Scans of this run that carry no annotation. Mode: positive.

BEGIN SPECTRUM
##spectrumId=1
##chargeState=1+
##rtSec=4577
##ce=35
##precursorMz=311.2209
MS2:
(197.1464 5)
(253.1830 4)
(265.3221 5)
(275.2663 13)
(293.2611 100)
END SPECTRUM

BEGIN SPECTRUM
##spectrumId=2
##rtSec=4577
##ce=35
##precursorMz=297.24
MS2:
(239.1687 8)
(279.2127 100)
END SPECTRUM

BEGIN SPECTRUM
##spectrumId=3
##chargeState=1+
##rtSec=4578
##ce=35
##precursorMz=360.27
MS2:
(151.1241 4)
(158.9219 7)
(173.1612 10)
(192.8670 4)
(201.9987 4)
(219.0609 4)
(221.0752 5)
(235.1934 9)
(239.1190 6)
(257.3251 4)
(271.0374 10)
(293.1194 21)
(307.3243 9)
(311.2969 19)
(324.9997 17)
(329.1019 8)
(342.2401 100)
(343.1254 37)
END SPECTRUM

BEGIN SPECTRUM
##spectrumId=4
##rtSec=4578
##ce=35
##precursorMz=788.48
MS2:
(269.0143 7)
(419.4831 5)
(427.8122 5)
(441.2131 8)
(463.0105 7)
(475.1245 7)
(476.5093 5)
(551.1252 10)
(568.2390 6)
(662.7418 7)
(667.2812 10)
(741.4780 6)
(750.0164 9)
(752.2424 8)
(771.1500 100)
END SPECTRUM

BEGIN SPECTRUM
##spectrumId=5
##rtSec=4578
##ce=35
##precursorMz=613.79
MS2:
(192.9849 24)
(326.7393 17)
(380.2208 35)
(397.4597 36)
(443.4960 19)
(455.0652 34)
(504.9490 26)
(510.1711 33)
(518.3790 35)
(519.0839 28)
(538.1387 20)
(553.4177 21)
(554.5352 26)
(567.1499 17)
(577.0790 17)
(579.6448 42)
(595.4265 100)
(596.3583 34)
END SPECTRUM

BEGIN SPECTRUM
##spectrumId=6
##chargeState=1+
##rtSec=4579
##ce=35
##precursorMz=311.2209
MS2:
(253.1022 9)
(275.2869 26)
(293.1916 100)
END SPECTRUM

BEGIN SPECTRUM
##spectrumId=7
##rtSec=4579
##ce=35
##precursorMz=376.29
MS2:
(195.1136 16)
(209.9794 11)
(211.0618 6)
(212.9446 8)
(217.2017 12)
(255.1548 27)
(274.1381 22)
(309.1594 9)
(319.1960 12)
(322.9865 9)
(327.3154 20)
(330.1248 12)
(340.1990 20)
(341.3004 66)
(345.0339 11)
(358.3643 100)
(359.1906 81)
(367.8969 11)
END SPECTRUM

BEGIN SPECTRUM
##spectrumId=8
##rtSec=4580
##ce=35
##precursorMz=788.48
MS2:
(269.2359 5)
(401.3110 5)
(450.3059 5)
(520.4713 7)
(533.1083 12)
(647.3586 6)
(667.4363 5)
(727.1473 4)
(771.3592 100)
(779.0817 34)
END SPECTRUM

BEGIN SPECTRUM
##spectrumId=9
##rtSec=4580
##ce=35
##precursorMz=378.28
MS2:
(116.9246 10)
(133.0770 13)
(141.0449 27)
(142.0566 16)
(150.8750 22)
(157.0824 12)
(164.8773 15)
(190.9678 9)
(195.7723 16)
(217.1107 21)
(228.7426 11)
(313.9624 40)
(329.0874 23)
(342.3646 10)
(343.2921 60)
(360.3149 76)
(361.0858 100)
(362.3749 24)
END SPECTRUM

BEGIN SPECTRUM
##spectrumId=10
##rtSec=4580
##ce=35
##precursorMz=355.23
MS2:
(313.6978 33)
(331.0476 5)
(331.9880 6)
(336.7997 11)
(337.4038 100)
END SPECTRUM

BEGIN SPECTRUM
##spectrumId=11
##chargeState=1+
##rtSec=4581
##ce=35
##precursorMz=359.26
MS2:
(251.1960 15)
(341.2377 100)
END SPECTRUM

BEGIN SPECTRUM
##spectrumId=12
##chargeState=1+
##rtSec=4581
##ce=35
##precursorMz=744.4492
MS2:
(297.2383 4)
(309.1506 9)
(482.9573 5)
(534.9903 5)
(623.2602 8)
(677.3309 4)
(683.3305 7)
(706.6931 7)
(708.2442 9)
(727.3092 100)
END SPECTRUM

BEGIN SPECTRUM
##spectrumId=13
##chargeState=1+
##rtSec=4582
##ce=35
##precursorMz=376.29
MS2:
(141.0631 8)
(148.1614 14)
(165.0559 8)
(168.9323 11)
(181.1656 7)
(255.2525 8)
(258.2701 14)
(277.0894 11)
(306.3182 7)
(325.0935 9)
(327.2967 45)
(333.0266 8)
(341.2514 48)
(345.4138 47)
(348.3941 9)
(349.1743 20)
(358.1082 29)
(359.1134 100)
END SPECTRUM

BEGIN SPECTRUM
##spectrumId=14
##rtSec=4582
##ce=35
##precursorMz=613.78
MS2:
(249.1291 41)
(357.4240 54)
(383.3683 35)
(399.0854 33)
(493.1432 30)
(545.2814 33)
(551.4286 32)
(555.3742 44)
(557.9442 48)
(565.5646 78)
(566.9536 36)
(572.0800 31)
(583.5547 37)
(591.0898 43)
(592.5274 38)
(594.3887 69)
(595.5587 81)
(596.4332 100)
END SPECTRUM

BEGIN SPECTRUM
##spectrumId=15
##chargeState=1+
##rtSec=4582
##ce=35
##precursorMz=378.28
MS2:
(119.0440 11)
(138.8826 10)
(155.0825 14)
(173.1217 9)
(187.0200 8)
(198.9982 8)
(201.2557 18)
(219.1678 20)
(247.9229 11)
(255.0270 12)
(275.3250 9)
(288.9396 22)
(320.3116 10)
(323.9285 11)
(332.0449 15)
(342.7775 36)
(360.2105 100)
(361.2341 89)
END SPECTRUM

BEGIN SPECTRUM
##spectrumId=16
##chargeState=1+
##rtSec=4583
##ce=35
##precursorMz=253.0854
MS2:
(119.1435 9)
(129.1182 9)
(132.8500 8)
(135.1383 9)
(137.0295 8)
(140.8656 6)
(147.0324 7)
(151.0350 96)
(152.0090 9)
(183.1427 18)
(193.2097 13)
(195.1344 10)
(197.1442 5)
(222.0946 4)
(225.0585 25)
(235.2085 100)
(238.2595 8)
(239.0255 8)
END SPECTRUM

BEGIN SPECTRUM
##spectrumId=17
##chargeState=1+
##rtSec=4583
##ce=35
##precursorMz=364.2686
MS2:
(104.9911 9)
(108.9252 7)
(154.9852 12)
(171.1682 17)
(175.1983 12)
(176.9797 10)
(202.9920 24)
(252.2126 8)
(275.1765 10)
(294.8537 8)
(297.1461 7)
(299.3370 8)
(305.1846 100)
(327.8471 9)
(328.8890 11)
(346.0702 84)
(347.2570 53)
(349.1484 8)
END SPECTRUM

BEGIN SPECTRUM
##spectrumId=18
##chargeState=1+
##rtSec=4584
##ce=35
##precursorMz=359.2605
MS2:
(247.2323 4)
(251.3155 15)
(313.1876 4)
(323.2360 6)
(341.2281 100)
END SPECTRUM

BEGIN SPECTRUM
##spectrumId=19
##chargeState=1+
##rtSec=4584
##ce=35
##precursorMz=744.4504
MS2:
(403.3181 5)
(469.9398 6)
(595.5148 4)
(623.4161 5)
(683.8315 5)
(727.1989 100)
END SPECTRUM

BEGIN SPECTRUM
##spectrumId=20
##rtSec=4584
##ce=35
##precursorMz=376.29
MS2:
(168.7969 7)
(207.1083 6)
(209.0889 5)
(213.2463 4)
(277.2053 4)
(305.2917 5)
(326.7490 10)
(333.9394 6)
(340.2021 10)
(341.2870 36)
(359.0872 100)
END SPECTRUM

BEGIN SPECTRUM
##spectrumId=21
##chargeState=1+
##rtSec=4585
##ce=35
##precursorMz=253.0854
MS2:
(127.9445 5)
(128.8893 10)
(151.0686 100)
(167.1063 8)
(182.9660 7)
(193.2053 11)
(197.0133 9)
(211.2406 8)
(217.1805 20)
(225.1027 30)
(235.1931 46)
(238.1572 17)
(238.7993 7)
END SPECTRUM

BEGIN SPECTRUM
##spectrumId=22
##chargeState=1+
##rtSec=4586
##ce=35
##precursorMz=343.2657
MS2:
(325.2849 100)
END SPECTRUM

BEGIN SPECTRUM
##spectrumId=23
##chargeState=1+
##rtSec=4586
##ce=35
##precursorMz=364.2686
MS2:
(108.9875 13)
(118.8595 18)
(141.0730 15)
(150.9832 9)
(167.1268 12)
(183.1157 13)
(202.9399 21)
(275.1058 45)
(282.9371 11)
(284.8384 8)
(305.2010 91)
(319.2823 9)
(323.2065 9)
(328.3004 23)
(329.1525 30)
(332.2145 16)
(346.2603 78)
(347.2227 100)
END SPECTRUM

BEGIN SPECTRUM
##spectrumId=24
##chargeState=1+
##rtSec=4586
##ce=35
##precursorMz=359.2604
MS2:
(251.2467 27)
(265.2328 5)
(341.3523 100)
END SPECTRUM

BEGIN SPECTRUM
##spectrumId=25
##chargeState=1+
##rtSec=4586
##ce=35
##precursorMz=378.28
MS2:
(135.1425 7)
(145.0167 8)
(151.0765 9)
(155.0054 7)
(165.0076 7)
(175.2280 7)
(181.2079 14)
(219.0969 5)
(261.1205 5)
(288.8931 6)
(290.1797 6)
(322.3365 9)
(323.0025 8)
(334.7023 7)
(337.2426 9)
(342.9957 18)
(360.1968 100)
(361.0673 53)
END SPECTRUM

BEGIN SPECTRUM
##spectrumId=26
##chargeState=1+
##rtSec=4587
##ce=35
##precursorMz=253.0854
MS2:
(128.9955 5)
(150.9507 100)
(151.9968 14)
(168.9277 8)
(178.9793 4)
(185.1092 5)
(190.0441 4)
(197.1179 7)
(217.2097 15)
(235.1085 39)
(238.0981 15)
(239.1729 6)
END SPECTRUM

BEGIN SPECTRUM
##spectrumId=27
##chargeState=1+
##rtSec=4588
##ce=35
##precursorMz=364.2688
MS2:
(132.9911 8)
(149.0778 20)
(177.0730 9)
(179.1141 9)
(185.1828 9)
(203.1974 20)
(207.1948 12)
(223.0750 15)
(266.1719 9)
(277.1274 9)
(295.0424 9)
(305.3046 65)
(328.2950 10)
(329.0634 15)
(345.3231 14)
(346.1565 100)
(347.0899 41)
(355.7257 16)
END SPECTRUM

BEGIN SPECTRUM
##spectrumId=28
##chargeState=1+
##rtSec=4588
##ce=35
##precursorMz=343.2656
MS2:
(307.2916 5)
(325.2772 100)
END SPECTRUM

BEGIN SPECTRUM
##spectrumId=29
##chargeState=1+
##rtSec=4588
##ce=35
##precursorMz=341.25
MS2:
(323.3516 100)
END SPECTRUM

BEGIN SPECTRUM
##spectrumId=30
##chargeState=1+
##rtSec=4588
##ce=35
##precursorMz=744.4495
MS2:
(267.0258 6)
(313.2236 11)
(323.2211 8)
(357.1932 8)
(401.0579 13)
(402.2958 4)
(485.0593 6)
(577.1603 9)
(608.0212 6)
(690.3350 5)
(725.5756 5)
(726.4927 21)
(727.3633 100)
END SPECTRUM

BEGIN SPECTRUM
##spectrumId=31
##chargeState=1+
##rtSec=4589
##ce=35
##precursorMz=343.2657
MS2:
(325.2816 100)
END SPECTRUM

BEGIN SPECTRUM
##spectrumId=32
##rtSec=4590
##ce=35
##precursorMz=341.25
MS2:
(323.2852 100)
END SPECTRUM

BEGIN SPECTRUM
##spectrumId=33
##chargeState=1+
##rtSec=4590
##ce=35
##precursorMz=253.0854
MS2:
(108.9810 20)
(110.9878 20)
(151.0973 31)
(152.1667 93)
(153.1035 60)
(180.0527 17)
(183.9738 16)
(190.2186 22)
(193.8122 43)
(196.1064 23)
(207.0626 20)
(217.2553 20)
(225.2763 27)
(225.9943 20)
(235.2168 100)
(236.1462 38)
(238.2937 24)
(239.0918 16)
END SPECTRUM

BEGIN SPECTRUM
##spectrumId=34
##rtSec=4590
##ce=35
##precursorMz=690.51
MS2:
(194.8463 81)
(277.2659 55)
(342.0828 25)
(359.0278 41)
(364.8367 44)
(490.5714 29)
(559.0837 38)
(562.6190 50)
(573.9185 42)
(576.3973 62)
(594.5668 27)
(633.3066 68)
(636.4517 31)
(637.2985 19)
(641.2425 37)
(656.2995 23)
(672.3395 100)
END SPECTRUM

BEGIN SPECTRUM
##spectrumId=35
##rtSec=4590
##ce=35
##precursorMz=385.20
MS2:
(168.0623 25)
(172.8352 20)
(180.8399 20)
(209.0703 18)
(243.1413 31)
(254.9923 30)
(257.0372 34)
(269.1175 36)
(285.1901 56)
(297.0845 60)
(308.1580 30)
(313.3120 23)
(339.2022 20)
(341.1965 33)
(343.8696 29)
(349.1294 18)
(351.1544 28)
(367.1920 100)
END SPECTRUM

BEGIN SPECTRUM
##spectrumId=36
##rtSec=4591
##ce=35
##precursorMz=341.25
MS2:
(323.2978 100)
END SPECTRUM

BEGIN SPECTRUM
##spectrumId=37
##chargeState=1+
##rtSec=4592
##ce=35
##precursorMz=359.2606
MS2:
(151.1494 4)
(189.1312 7)
(191.2198 4)
(193.1311 4)
(221.0780 6)
(241.0066 4)
(249.2246 7)
(257.0386 7)
(271.0533 8)
(273.3386 4)
(310.8992 14)
(324.9852 29)
(342.1732 100)
(343.1373 17)
END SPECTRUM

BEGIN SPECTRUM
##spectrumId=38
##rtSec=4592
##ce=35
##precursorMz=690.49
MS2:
(216.2222 25)
(243.0360 53)
(357.3020 40)
(370.1870 14)
(508.0795 35)
(510.3646 30)
(525.5131 75)
(538.4700 83)
(555.7877 12)
(610.1473 56)
(618.0209 40)
(627.5266 26)
(631.6859 16)
(645.4268 100)
(650.9828 30)
(653.8228 24)
(655.6468 21)
(673.3732 56)
END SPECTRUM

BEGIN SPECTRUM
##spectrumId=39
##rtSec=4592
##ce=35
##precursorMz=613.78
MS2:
(286.8707 47)
(351.1097 18)
(356.2687 45)
(357.0195 18)
(399.3315 25)
(420.2422 51)
(443.0867 100)
(479.1464 20)
(483.7000 55)
(484.5548 76)
(541.8182 63)
(567.3042 83)
(577.9689 14)
(584.9272 29)
(595.2456 30)
END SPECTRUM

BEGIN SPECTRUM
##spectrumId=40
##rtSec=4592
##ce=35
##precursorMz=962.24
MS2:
(439.0563 20)
(817.6312 100)
END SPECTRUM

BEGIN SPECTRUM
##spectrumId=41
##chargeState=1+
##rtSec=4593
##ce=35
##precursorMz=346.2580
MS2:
(122.8973 30)
(129.1507 22)
(155.1224 25)
(158.9680 46)
(173.1030 46)
(184.8374 25)
(208.7983 29)
(211.2550 31)
(215.1860 100)
(240.9930 47)
(252.9943 34)
(255.1216 64)
(261.1643 59)
(270.9919 44)
(283.1347 62)
(297.1555 32)
(310.6743 53)
END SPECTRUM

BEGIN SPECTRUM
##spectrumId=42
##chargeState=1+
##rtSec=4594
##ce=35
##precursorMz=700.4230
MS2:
(269.1514 4)
(303.3571 10)
(472.3378 4)
(683.2377 100)
END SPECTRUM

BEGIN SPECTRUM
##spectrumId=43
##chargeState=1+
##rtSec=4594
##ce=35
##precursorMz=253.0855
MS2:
(147.0242 14)
(151.0342 100)
(152.1376 23)
(155.0587 29)
(167.0308 13)
(171.1186 17)
(174.9862 16)
(182.1743 11)
(194.1727 28)
(197.9831 12)
(209.9271 16)
(213.1170 23)
(218.2693 15)
(220.0335 19)
(226.2400 35)
(235.1626 50)
(237.1584 14)
(238.1356 14)
END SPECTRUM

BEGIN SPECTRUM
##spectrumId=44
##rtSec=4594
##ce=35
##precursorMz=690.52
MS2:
(429.2534 23)
(431.2772 18)
(432.6570 52)
(449.2021 40)
(525.9543 40)
(534.4070 14)
(559.2838 62)
(567.7906 96)
(592.5215 61)
(601.1909 41)
(624.7566 30)
(627.3966 100)
(630.2805 26)
(632.4387 52)
(637.4501 30)
(643.7510 32)
(644.4921 22)
(654.2253 42)
END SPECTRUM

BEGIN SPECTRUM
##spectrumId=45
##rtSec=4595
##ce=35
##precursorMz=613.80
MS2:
(295.3282 20)
(351.2321 17)
(379.3873 31)
(395.8021 37)
(406.8707 30)
(448.4289 30)
(472.5160 30)
(485.2197 18)
(494.8005 18)
(503.3162 17)
(510.4111 22)
(525.3216 23)
(532.8336 49)
(537.4529 21)
(539.8589 18)
(569.1937 30)
(595.3005 100)
(596.4247 18)
END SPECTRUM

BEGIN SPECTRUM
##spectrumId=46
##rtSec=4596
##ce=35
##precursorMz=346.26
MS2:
(155.1630 6)
(169.1040 6)
(176.9250 6)
(193.1086 7)
(210.9620 5)
(223.0827 7)
(227.1291 10)
(235.2648 6)
(243.2344 12)
(251.1114 6)
(290.9713 6)
(294.9559 6)
(297.0705 13)
(300.3579 7)
(311.2994 8)
(315.2140 6)
(328.0079 100)
(328.9433 19)
END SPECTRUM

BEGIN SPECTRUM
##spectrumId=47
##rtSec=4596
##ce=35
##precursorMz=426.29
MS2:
(125.0478 5)
(170.9947 6)
(199.1250 8)
(217.0456 5)
(284.0961 16)
(300.9147 9)
(308.3772 12)
(316.8298 6)
(319.0220 7)
(341.3574 8)
(351.2288 7)
(368.1909 16)
(384.8191 8)
(391.1003 6)
(407.1954 22)
(408.1369 100)
(409.2206 17)
(418.2727 11)
END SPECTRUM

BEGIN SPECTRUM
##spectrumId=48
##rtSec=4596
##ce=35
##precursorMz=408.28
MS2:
(204.0090 12)
(218.1065 14)
(226.9889 11)
(239.2062 9)
(254.3130 19)
(267.0797 16)
(271.1223 11)
(297.2660 8)
(319.1154 11)
(323.3710 31)
(327.3167 14)
(337.3949 10)
(355.1129 14)
(359.3085 21)
(372.8915 47)
(384.4286 13)
(390.3504 100)
(391.2651 35)
END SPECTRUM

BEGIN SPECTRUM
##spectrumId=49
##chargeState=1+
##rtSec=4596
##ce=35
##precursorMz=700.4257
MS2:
(265.0674 9)
(269.1865 5)
(313.1608 7)
(396.8466 5)
(401.3052 4)
(445.1122 12)
(489.1713 6)
(655.3357 5)
(665.1990 4)
(683.2256 100)
END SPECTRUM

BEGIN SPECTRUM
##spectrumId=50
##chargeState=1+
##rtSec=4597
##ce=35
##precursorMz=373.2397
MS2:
(197.1703 5)
(211.2690 9)
(229.1239 4)
(233.2527 5)
(235.1349 5)
(243.1174 5)
(245.2519 9)
(265.1533 5)
(279.2030 27)
(281.2704 5)
(283.0920 8)
(295.1655 4)
(313.2067 6)
(327.1320 6)
(332.3364 4)
(341.9931 11)
(355.2738 100)
END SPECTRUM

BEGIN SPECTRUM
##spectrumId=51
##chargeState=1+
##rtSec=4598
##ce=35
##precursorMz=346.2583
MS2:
(183.1681 11)
(185.0415 7)
(235.1422 18)
(241.1243 8)
(247.2650 9)
(254.9951 7)
(257.1859 15)
(274.2335 8)
(275.3362 41)
(279.3008 17)
(285.7560 10)
(293.2959 36)
(297.2748 9)
(305.0693 7)
(309.0804 9)
(311.1339 32)
(328.2699 100)
(329.2315 37)
END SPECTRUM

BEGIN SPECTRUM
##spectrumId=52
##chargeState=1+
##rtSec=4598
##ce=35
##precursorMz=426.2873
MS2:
(132.8429 7)
(221.2207 7)
(241.0101 4)
(241.9487 5)
(299.2663 4)
(313.3184 10)
(339.2979 48)
(367.0697 7)
(385.3068 26)
(391.4594 23)
(395.3084 19)
(405.9700 5)
(408.1382 100)
(409.1794 23)
(410.1200 5)
(417.9510 7)
END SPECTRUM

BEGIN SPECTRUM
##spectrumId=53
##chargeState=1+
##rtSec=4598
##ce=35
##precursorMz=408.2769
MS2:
(155.0594 7)
(202.0179 5)
(202.9995 14)
(211.1050 6)
(241.1507 6)
(266.1260 10)
(271.2214 7)
(309.1276 7)
(323.1492 14)
(341.2816 17)
(348.2578 8)
(355.2668 22)
(361.7863 11)
(363.1345 7)
(373.0589 27)
(377.3036 12)
(390.3160 100)
(391.1949 22)
END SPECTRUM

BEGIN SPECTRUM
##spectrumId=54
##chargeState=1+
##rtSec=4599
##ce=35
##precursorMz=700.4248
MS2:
(269.2819 16)
(276.7195 13)
(298.7080 7)
(378.7984 5)
(438.0671 6)
(494.4612 5)
(551.4025 6)
(595.1878 6)
(664.7314 17)
(683.2765 100)
END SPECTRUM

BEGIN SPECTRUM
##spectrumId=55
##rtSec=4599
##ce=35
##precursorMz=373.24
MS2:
(191.1277 6)
(243.1941 12)
(265.0285 8)
(279.0984 9)
(279.7034 6)
(281.3181 19)
(285.1266 11)
(298.9990 5)
(327.2099 6)
(337.2014 13)
(355.3129 100)
(363.8709 6)
END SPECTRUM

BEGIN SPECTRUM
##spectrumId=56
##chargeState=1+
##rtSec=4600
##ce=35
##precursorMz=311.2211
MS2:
(111.0752 7)
(173.1487 4)
(253.1799 23)
(257.0556 8)
(275.3012 8)
(293.1396 100)
END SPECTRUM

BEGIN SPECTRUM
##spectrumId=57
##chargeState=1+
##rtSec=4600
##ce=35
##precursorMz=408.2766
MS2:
(218.8491 12)
(253.0909 27)
(255.2287 38)
(258.2284 22)
(288.1555 11)
(341.3843 100)
(348.3679 24)
(359.1336 62)
(363.0216 13)
(372.9943 10)
(377.2257 14)
(389.6512 18)
END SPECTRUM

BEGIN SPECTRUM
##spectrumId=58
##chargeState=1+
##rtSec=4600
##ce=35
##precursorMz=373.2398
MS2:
(161.0991 6)
(221.1333 5)
(256.9638 5)
(271.3153 12)
(279.2830 18)
(281.3024 26)
(311.2440 5)
(328.9527 6)
(330.7775 10)
(355.1876 100)
(356.1687 10)
END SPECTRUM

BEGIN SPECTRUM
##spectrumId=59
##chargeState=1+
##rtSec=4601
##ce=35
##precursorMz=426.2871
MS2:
(239.0678 10)
(273.2893 8)
(281.0822 10)
(305.1490 8)
(353.0358 5)
(390.9745 25)
(408.1454 100)
(409.3532 15)
(420.1225 6)
END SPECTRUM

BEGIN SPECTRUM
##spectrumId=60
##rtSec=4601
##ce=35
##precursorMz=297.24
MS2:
(197.1654 4)
(221.2027 6)
(237.2201 5)
(238.9606 8)
(251.1934 4)
(279.1733 100)
END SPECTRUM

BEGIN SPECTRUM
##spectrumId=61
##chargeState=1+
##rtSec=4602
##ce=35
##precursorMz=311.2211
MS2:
(191.2216 6)
(251.0362 10)
(275.1738 16)
(282.2837 5)
(293.2144 100)
END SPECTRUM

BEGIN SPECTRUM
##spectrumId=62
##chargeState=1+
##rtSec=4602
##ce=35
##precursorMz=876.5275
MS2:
(397.1813 14)
(400.9661 15)
(443.3158 9)
(447.1195 12)
(579.3781 10)
(695.1375 10)
(711.4348 7)
(815.4673 10)
(857.7515 19)
(859.4230 100)
END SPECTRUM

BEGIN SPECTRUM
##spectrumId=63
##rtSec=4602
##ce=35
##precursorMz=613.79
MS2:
(329.3176 48)
(389.1480 33)
(441.0306 24)
(451.2647 18)
(467.4918 46)
(492.0422 18)
(505.5279 52)
(508.3406 84)
(510.6652 19)
(514.3885 20)
(525.3859 31)
(531.4255 77)
(566.9601 32)
(567.7930 23)
(568.7589 19)
(577.2839 100)
(595.0404 34)
(596.4960 56)
END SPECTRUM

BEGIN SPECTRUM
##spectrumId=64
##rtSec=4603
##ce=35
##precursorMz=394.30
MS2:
(200.7750 4)
(237.1631 11)
(267.2755 7)
(297.2284 9)
(338.2032 14)
(341.1096 13)
(345.1976 7)
(353.0914 8)
(359.1201 9)
(363.2456 18)
(376.3643 59)
(377.3356 100)
END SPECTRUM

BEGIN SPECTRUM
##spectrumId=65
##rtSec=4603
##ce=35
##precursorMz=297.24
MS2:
(221.2650 5)
(239.1211 13)
(261.2196 7)
(279.2439 100)
END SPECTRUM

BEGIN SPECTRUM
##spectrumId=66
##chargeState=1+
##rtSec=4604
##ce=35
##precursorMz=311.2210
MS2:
(229.1459 5)
(253.1218 9)
(265.1602 5)
(275.1439 18)
(293.2506 100)
END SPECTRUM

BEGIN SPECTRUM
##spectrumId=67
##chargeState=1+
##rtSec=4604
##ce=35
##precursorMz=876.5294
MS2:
(265.2847 13)
(313.2090 4)
(771.5374 5)
(801.0238 4)
(834.7969 15)
(838.6241 7)
(840.2025 5)
(857.8274 12)
(859.3889 100)
END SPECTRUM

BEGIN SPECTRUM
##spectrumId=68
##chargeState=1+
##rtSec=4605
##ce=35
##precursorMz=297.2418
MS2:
(196.9389 4)
(239.0866 12)
(279.1454 100)
END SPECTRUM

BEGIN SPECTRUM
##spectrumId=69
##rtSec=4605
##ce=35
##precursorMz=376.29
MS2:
(169.0070 12)
(171.1084 6)
(213.1200 9)
(227.1967 4)
(229.0726 5)
(237.1051 9)
(313.1511 15)
(327.1646 7)
(341.1972 60)
(358.1076 30)
(359.1448 100)
END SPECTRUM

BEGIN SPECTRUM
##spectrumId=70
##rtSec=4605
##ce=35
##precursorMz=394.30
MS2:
(161.1920 18)
(165.1212 30)
(201.1800 16)
(208.2073 21)
(237.7635 18)
(263.1817 17)
(279.1758 12)
(282.2907 33)
(303.6804 38)
(305.1783 19)
(327.0367 18)
(334.1049 48)
(337.9667 24)
(341.3423 13)
(349.3149 58)
(364.9763 15)
(376.2727 100)
(385.2387 14)
END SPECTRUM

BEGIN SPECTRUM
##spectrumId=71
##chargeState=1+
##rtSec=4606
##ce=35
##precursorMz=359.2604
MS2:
(265.2617 12)
(291.0007 5)
(323.2437 4)
(341.3350 100)
END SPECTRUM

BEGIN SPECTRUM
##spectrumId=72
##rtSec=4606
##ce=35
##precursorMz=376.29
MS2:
(107.0771 13)
(153.0154 4)
(169.0861 8)
(186.9418 4)
(209.2620 10)
(227.2454 4)
(240.9534 4)
(299.3191 6)
(307.3070 8)
(327.2534 13)
(331.1775 6)
(340.4051 28)
(341.3572 51)
(358.7227 100)
(361.0888 8)
END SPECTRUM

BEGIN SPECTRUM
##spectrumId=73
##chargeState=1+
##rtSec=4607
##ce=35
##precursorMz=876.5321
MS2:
(382.8904 9)
(440.6846 4)
(532.2296 8)
(561.7004 7)
(573.3362 8)
(575.3475 4)
(579.6802 4)
(595.3818 8)
(727.3155 9)
(811.8492 5)
(813.5031 7)
(829.9711 5)
(858.8917 54)
(859.4997 100)
END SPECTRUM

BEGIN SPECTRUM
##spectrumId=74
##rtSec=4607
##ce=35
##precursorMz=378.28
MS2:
(137.0388 19)
(144.8823 18)
(147.0020 9)
(155.1696 13)
(164.9525 21)
(181.0913 11)
(237.1905 13)
(249.9496 10)
(253.2213 12)
(280.2400 11)
(289.0835 15)
(319.9873 42)
(325.1080 12)
(342.7535 32)
(351.2357 12)
(359.2653 17)
(360.1845 100)
(361.1344 37)
END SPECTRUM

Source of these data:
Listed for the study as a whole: food metagenome, blank sample
Mass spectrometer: LTQ-FT (Thermo Fisher Scientific)
This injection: organism: food metagenome; food: Yogurt
Data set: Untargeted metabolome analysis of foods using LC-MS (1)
